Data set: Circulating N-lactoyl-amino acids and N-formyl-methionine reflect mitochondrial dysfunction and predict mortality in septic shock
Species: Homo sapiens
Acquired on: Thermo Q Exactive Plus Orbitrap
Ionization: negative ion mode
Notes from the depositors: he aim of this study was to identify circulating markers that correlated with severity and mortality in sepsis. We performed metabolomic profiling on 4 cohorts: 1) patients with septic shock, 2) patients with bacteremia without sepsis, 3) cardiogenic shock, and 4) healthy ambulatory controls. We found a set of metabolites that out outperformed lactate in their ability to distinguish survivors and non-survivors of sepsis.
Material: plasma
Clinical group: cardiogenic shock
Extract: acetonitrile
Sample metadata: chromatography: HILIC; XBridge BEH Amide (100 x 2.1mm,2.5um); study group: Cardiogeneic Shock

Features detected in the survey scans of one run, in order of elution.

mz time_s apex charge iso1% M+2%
341.109 308 1.8e5 - - -
371.126 308 1.4e5 - - -
92.064 308 1.3e5 - - -
261.059 309 6.4e5 - - -
348.143 309 4.0e5 - - -
77.016 309 3.9e5 - - -
222.150 309 3.6e5 - - -
179.082 309 3.3e5 - - -
117.033 309 3.1e5 - - -
120.057 309 3.1e5 - - -
179.044 309 3.0e5 - - -
143.024 309 3.0e5 - - -
84.009 309 2.9e5 - - -
266.140 309 2.8e5 - - -
162.059 309 2.7e5 - - -
92.032 309 2.4e5 - - -
183.061 309 1.9e5 - - -
178.048 309 1.8e5 - - -
171.027 309 1.8e5 - - -
546.172 309 1.8e5 - - -
113.038 309 1.7e5 - - -
110.025 309 1.4e5 - - -
89.036 309 1.1e5 - - -
416.142 309 1.0e5 - - -
387.121 309 9.5e4 - - -
99.045 310 8.7e5 - - -
173.057 310 8.1e5 - - -
379.146 310 7.7e5 - - -
244.094 310 7.6e5 - - -
122.045 310 7.0e5 - - -
129.019 310 4.4e5 - - -
231.082 310 3.5e5 - - -
159.077 310 3.5e5 - - -
171.066 310 3.4e5 - - -
110.045 310 3.3e5 - - -
201.038 310 3.0e5 - - -
207.051 310 2.7e5 - - -
296.100 310 2.5e5 - - -
567.317 310 2.5e5 - - -
86.001 310 2.1e5 - - -
370.156 310 2.0e5 - - -
120.045 310 1.6e5 - - -
86.025 310 1.5e5 - - -
91.059 310 1.4e5 - - -
86.052 310 1.3e5 - - -
210.071 310 1.2e5 - - -
113.993 310 1.1e5 - - -
116.025 310 1.1e5 - - -
176.057 310 8.6e4 - - -
124.040 310 7.3e4 - - -
310.097 311 9.1e5 - - -
183.070 311 9.0e5 - - -
117.019 311 8.5e5 - - -
104.035 311 7.6e5 - - -
148.052 311 7.6e5 - - -
439.161 311 7.2e5 - - -
76.040 311 6.5e5 - - -
81.035 311 6.1e5 - - -
364.136 311 5.9e5 - - -
102.046 311 4.6e5 - - -
145.039 311 3.8e5 - - -
135.048 311 3.3e5 - - -
152.056 311 3.1e5 - - -
111.009 311 2.9e5 - - -
143.029 311 2.7e5 - - -
407.096 311 2.7e5 - - -
94.039 311 2.5e5 - - -
191.056 311 2.4e5 - - -
169.070 311 2.4e5 - - -
104.062 311 2.1e5 - - -
226.057 311 2.0e5 - - -
153.059 311 1.9e5 - - -
327.100 311 1.7e5 - - -
215.010 311 1.7e5 - - -
243.049 311 1.6e5 - - -
96.009 311 1.6e5 - - -
134.977 311 1.5e5 - - -
151.059 311 1.0e5 - - -
199.007 311 1.0e5 - - -
142.996 311 9.9e4 - - -
324.072 312 7.8e5 - - -
547.169 312 5.1e5 1 26 -
204.051 312 4.2e5 - - -
334.097 312 3.2e5 - - -
143.039 312 2.7e5 - - -
271.067 312 2.5e5 - - -
282.084 312 2.3e5 - - -
381.102 312 2.1e5 - - -
267.079 312 1.8e5 - - -
378.150 312 1.6e5 - - -
178.044 312 1.4e5 - - -
251.077 312 8.4e4 - - -
256.991 313 4.3e5 - - -
112.986 313 4.1e5 - - -
553.189 313 4.1e5 - - -
282.119 313 3.7e5 - - -
321.113 313 2.7e5 - - -
181.029 313 2.6e5 - - -
215.068 313 2.5e5 - - -
133.014 313 2.2e5 - - -
